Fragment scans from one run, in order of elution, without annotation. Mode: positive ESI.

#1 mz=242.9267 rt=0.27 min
> 98.9778 8
> 116.9883 10
> 126.9740 9
> 134.9998 15
> 144.9836 16
> 153.0108 29
> 154.0114 5
> 155.0128 6
> 162.9946 100
> 163.9956 26
> 164.9908 20
> 181.0062 21
> 182.9612 7
> 190.9886 29
> 191.9878 10
> 192.9881 9
> 200.9725 23
> 202.9766 6
> 218.9848 77
> 219.9871 10
> 220.9838 13
> 241.1557 6

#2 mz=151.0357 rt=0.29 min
> 82.0135 26
> 86.9926 74
> 87.9924 4
> 100.0244 46
> 101.0256 4
> 105.0035 100
> 106.0037 9
> 110.0079 14
> 118.0349 41
> 119.0366 5
> 123.0144 67
> 124.0164 8
> 128.0197 37
> 146.0312 15

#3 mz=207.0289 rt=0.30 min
> 84.9585 15
> 86.9922 10
> 100.0235 13
> 106.0285 7
> 118.0336 15
> 138.9688 8
> 146.1161 7
> 149.0634 9
> 156.9810 17
> 158.9766 7
> 166.0021 20
> 168.0014 12
> 170.9728 7
> 174.9854 44
> 179.9888 9
> 180.9402 7
> 181.9973 19
> 184.0128 100
> 185.0132 18
> 185.9918 7
> 196.0319 9
> 202.0289 9

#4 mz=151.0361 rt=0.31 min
> 82.0138 22
> 86.9926 59
> 96.9883 8
> 100.0240 34
> 105.0035 100
> 106.0041 6
> 110.0096 12
> 118.0354 35
> 123.0143 69
> 124.0161 4
> 128.0200 28
> 146.0300 18

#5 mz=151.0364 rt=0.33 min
> 82.0135 37
> 86.9929 67
> 96.9876 8
> 100.0242 36
> 105.0033 100
> 106.0044 6
> 107.0025 4
> 110.0088 9
> 118.0348 42
> 119.0370 5
> 123.0146 72
> 124.0167 5
> 125.0124 4
> 128.0200 35
> 146.0304 22

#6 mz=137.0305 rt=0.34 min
> 82.0074 12
> 82.0405 22
> 86.9567 6
> 91.0514 7
> 92.0244 11
> 94.0416 22
> 99.0052 5
> 100.0236 29
> 101.0188 6
> 102.0251 9
> 105.0030 39
> 108.0779 7
> 110.0346 100
> 111.0343 22
> 118.0379 6
> 118.9216 6
> 118.9490 8
> 119.0350 86
> 120.0196 9
> 120.0360 14
> 123.0091 7
> 128.0473 6

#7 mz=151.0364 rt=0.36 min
> 82.0136 33
> 86.9925 94
> 87.9939 7
> 96.9875 10
> 100.0245 54
> 105.0035 100
> 106.0051 7
> 110.0088 5
> 118.0344 38
> 120.0324 5
> 123.0138 81
> 128.0207 32
> 146.0317 27
> 147.0316 6

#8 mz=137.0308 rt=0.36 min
> 82.0144 12
> 82.0398 22
> 92.0407 4
> 94.0393 41
> 100.0250 23
> 105.0037 13
> 108.0136 5
> 110.0339 47
> 112.9066 5
> 117.9960 6
> 118.0410 6
> 118.9203 10
> 119.0345 100
> 120.0358 21
> 123.0170 15
> 128.0371 7

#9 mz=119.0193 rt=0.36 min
> 86.9927 100
> 89.0088 5
> 92.0227 6
> 96.9895 6
> 98.9851 6
> 101.1162 5
> 105.0033 96
> 107.0078 6
> 110.0348 8
> 119.0203 15

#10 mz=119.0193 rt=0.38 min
> 86.9928 81
> 87.9931 7
> 89.0065 6
> 94.0155 5
> 99.9797 6
> 100.1038 7
> 105.0040 100

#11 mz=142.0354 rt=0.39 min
> 76.9629 7
> 82.0133 23
> 83.0158 6
> 84.9576 9
> 86.9934 98
> 87.9931 9
> 88.9933 12
> 96.9863 6
> 96.9964 5
> 100.0281 13
> 101.0108 5
> 105.0027 96
> 107.0099 6
> 116.9717 6
> 117.9482 6
> 118.0332 21
> 119.0228 11
> 123.0137 100
> 124.0163 10
> 127.0516 6
> 128.0202 27
> 137.0321 21

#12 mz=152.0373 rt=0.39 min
> 82.0138 21
> 83.0142 7
> 86.9927 64
> 87.9934 12
> 88.9896 7
> 96.9886 5
> 100.0246 21
> 101.0258 6
> 105.0035 100
> 106.0056 9
> 107.0010 4
> 110.0095 5
> 118.0356 35
> 119.0373 11
> 123.0136 62
> 124.0145 15
> 125.0114 4
> 128.0201 21
> 146.0313 17

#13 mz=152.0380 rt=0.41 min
> 82.0144 23
> 83.0171 6
> 86.9921 75
> 87.9940 12
> 96.9876 6
> 100.0236 39
> 101.0263 9
> 105.0035 100
> 106.0040 19
> 106.9989 12
> 110.0095 19
> 118.0346 36
> 119.0364 4
> 120.0343 5
> 123.0136 43
> 124.0140 13
> 128.0205 30
> 146.0297 28
> 147.0315 7
> 148.0312 4

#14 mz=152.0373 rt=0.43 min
> 82.0135 34
> 83.0111 5
> 86.9928 52
> 87.9949 15
> 88.9906 10
> 96.9871 14
> 100.0240 29
> 105.0034 100
> 106.0026 7
> 107.0029 8
> 110.0148 5
> 118.0355 30
> 119.0353 7
> 120.0296 4
> 123.0141 80
> 124.0156 9
> 128.0202 39
> 129.0198 7
> 130.0244 5
> 137.0621 4
> 146.0307 30

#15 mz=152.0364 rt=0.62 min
> 79.0517 8
> 86.9935 100
> 87.9943 9
> 88.9965 8
> 96.9909 7
> 97.0779 9
> 97.9461 11
> 99.9670 9
> 100.0225 57
> 101.0256 20
> 105.0041 73
> 106.0079 11
> 110.0067 9
> 110.0376 9
> 111.0889 8
> 117.0553 10
> 118.0347 49
> 119.0307 10
> 123.0144 9
> 124.0095 8
> 125.0796 8
> 146.0305 33

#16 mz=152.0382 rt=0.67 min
> 82.0133 30
> 86.9940 58
> 96.9879 11
> 100.0244 41
> 105.0050 86
> 106.0041 19
> 106.9987 8
> 108.0799 8
> 110.0086 17
> 115.9956 11
> 118.0350 51
> 119.0393 7
> 120.0292 6
> 123.0142 100
> 125.0147 5
> 125.0794 5
> 131.9768 11
> 133.0354 7
> 146.0286 33
> 147.0004 9
> 147.0329 7
> 148.0245 9

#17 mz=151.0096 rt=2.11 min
> 78.9975 16
> 81.0690 23
> 84.0784 10
> 86.9953 16
> 88.9897 13
> 95.0170 13
> 100.0224 18
> 105.0013 100
> 118.0440 23
> 122.9936 19
> 123.0129 69
> 143.9451 16

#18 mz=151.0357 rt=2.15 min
> 82.0154 33
> 84.0130 8
> 86.9924 51
> 87.9959 11
> 88.9854 7
> 89.0594 5
> 100.0259 16
> 104.9019 4
> 105.0030 100
> 106.0077 8
> 107.0465 8
> 110.0078 6
> 118.0346 15
> 119.0373 6
> 123.0135 60
> 125.0107 12
> 128.0200 20
> 146.0305 14
> 146.9995 4

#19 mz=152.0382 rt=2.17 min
> 81.0692 6
> 82.0141 17
> 83.0521 8
> 86.0960 6
> 86.9939 55
> 87.9939 7
> 96.9875 9
> 100.0246 29
> 105.0036 100
> 106.0038 8
> 106.0647 8
> 106.9973 9
> 107.0481 5
> 118.0365 60
> 123.0130 72
> 124.0129 9
> 124.0751 7
> 125.0144 7
> 128.0194 20
> 129.0215 5
> 131.0189 5
> 146.0294 5

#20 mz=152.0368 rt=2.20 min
> 77.0387 16
> 82.0134 20
> 83.9977 10
> 86.9919 84
> 87.9914 22
> 88.9899 18
> 100.0273 12
> 101.0243 19
> 105.0023 84
> 106.0078 18
> 106.0802 10
> 107.0045 13
> 110.0096 12
> 118.0325 33
> 123.0138 100
> 124.0171 20
> 128.0199 54
> 129.0190 12
> 137.0458 14
> 143.0860 14
> 147.0339 10
> 148.0286 13

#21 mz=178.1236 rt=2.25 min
> 89.9384 5
> 91.0539 100
> 95.0592 5
> 103.0519 5
> 105.0038 5
> 109.0244 6
> 113.9108 5
> 118.9755 6
> 119.0484 46
> 120.0798 11
> 122.0629 8
> 125.9633 7
> 133.0309 6
> 134.0382 7
> 135.0900 5
> 160.0795 6
> 161.1072 10
> 162.9918 6
> 163.0393 7
> 165.0550 7
> 172.0858 5
> 176.1212 16

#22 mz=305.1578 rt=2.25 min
> 79.0550 8
> 84.0807 12
> 86.0956 13
> 91.0548 9
> 107.0844 8
> 111.0203 8
> 112.1142 10
> 116.0718 12
> 123.0529 9
> 123.0817 10
> 133.0258 8
> 135.0531 8
> 162.0419 8
> 176.1106 8
> 177.9489 9
> 187.0448 9
> 209.1239 9
> 213.0513 8
> 222.9823 8
> 225.9755 15
> 285.8920 10
> 305.1572 100

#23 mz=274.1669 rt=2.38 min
> 79.0560 30
> 81.0335 41
> 81.0695 47
> 90.0456 26
> 91.0552 50
> 95.0855 28
> 101.0603 28
> 105.0676 30
> 109.0658 37
> 111.0428 100
> 113.0607 42
> 119.0826 66
> 121.1030 56
> 123.0803 41
> 123.1154 31
> 147.1156 38
> 152.1101 41
> 156.0832 34
> 159.1193 32
> 163.0817 26
> 195.1000 28
> 257.1364 34

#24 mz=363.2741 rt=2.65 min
> 75.0255 11
> 95.0837 5
> 118.9957 9
> 119.0845 6
> 121.0139 15
> 122.9913 9
> 123.0789 11
> 137.0085 39
> 139.0041 12
> 139.0232 11
> 145.0755 6
> 153.0034 39
> 153.0941 6
> 155.0202 37
> 163.1495 6
> 171.0152 100
> 172.0153 19
> 173.0094 9
> 251.1501 6
> 361.1965 6
> 361.2334 7
> 363.2764 21

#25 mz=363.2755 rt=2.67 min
> 75.0234 6
> 91.0536 8
> 93.0712 6
> 105.0429 4
> 105.0678 7
> 110.1008 4
> 121.0132 6
> 122.9889 8
> 123.0797 4
> 137.0073 23
> 137.0964 6
> 153.0017 17
> 155.0194 44
> 157.0014 12
> 158.9956 5
> 171.0143 100
> 172.0111 11
> 173.0106 7
> 184.0621 4
> 251.1508 11

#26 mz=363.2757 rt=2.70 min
> 75.0266 14
> 83.0484 17
> 91.0547 16
> 93.0366 16
> 119.0015 14
> 121.0116 22
> 123.0814 16
> 137.0082 20
> 153.0054 53
> 155.0218 52
> 156.9996 34
> 171.0164 100
> 172.0130 15
> 173.0097 18
> 175.0061 12
> 179.1074 12
> 184.0747 16
> 189.0303 11
> 267.1534 11
> 361.1488 12
> 361.2004 18
> 363.2745 12

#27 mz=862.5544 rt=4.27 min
> 86.0959 18
> 124.9997 13
> 184.0733 100
> 185.0768 6

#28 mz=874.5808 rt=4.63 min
> 86.0963 19
> 125.0006 15
> 184.0742 100
> 185.0769 4

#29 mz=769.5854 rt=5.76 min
> 86.0961 22
> 124.9998 19
> 184.0735 100
> 185.0767 7

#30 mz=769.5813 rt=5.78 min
> 86.0961 28
> 124.9997 23
> 184.0737 100
> 185.0767 6

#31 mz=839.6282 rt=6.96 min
> 86.0958 21
> 124.9995 16
> 184.0730 100
> 185.0763 7

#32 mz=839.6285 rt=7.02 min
> 86.0956 19
> 124.9992 16
> 184.0732 100
> 185.0760 7

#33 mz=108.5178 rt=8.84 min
> 79.0531 6
> 84.9620 11
> 88.0059 15
> 91.9038 20
> 93.0058 16
> 97.0089 100
> 106.0162 84
> 107.0123 14

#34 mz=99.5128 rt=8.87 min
> 76.9318 7
> 88.0074 16
> 88.0736 5
> 92.9493 14
> 96.9140 7
> 97.0106 100
> 97.0815 8
> 97.1040 7
> 98.0084 51

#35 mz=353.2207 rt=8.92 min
> 79.0547 8
> 80.0474 9
> 98.9825 7
> 124.0896 10
> 148.0878 88
> 155.0598 8
> 157.0558 9
> 168.9861 12
> 173.9159 8
> 174.9093 9
> 184.0800 10
> 190.9257 10
> 206.9409 14
> 219.0225 10
> 230.1410 100
> 231.1356 13
> 254.1532 8
> 265.0645 10
> 275.9098 10
> 291.9854 11
> 319.8666 7
> 330.0309 8

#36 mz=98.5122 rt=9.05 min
> 87.0036 100
> 88.0037 20
> 90.9478 56
> 93.0087 22
> 96.0096 69
> 97.0102 45

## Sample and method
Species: Mus musculus
Mass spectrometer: maXis
Material: heart tissue
Health: uninfected control
Data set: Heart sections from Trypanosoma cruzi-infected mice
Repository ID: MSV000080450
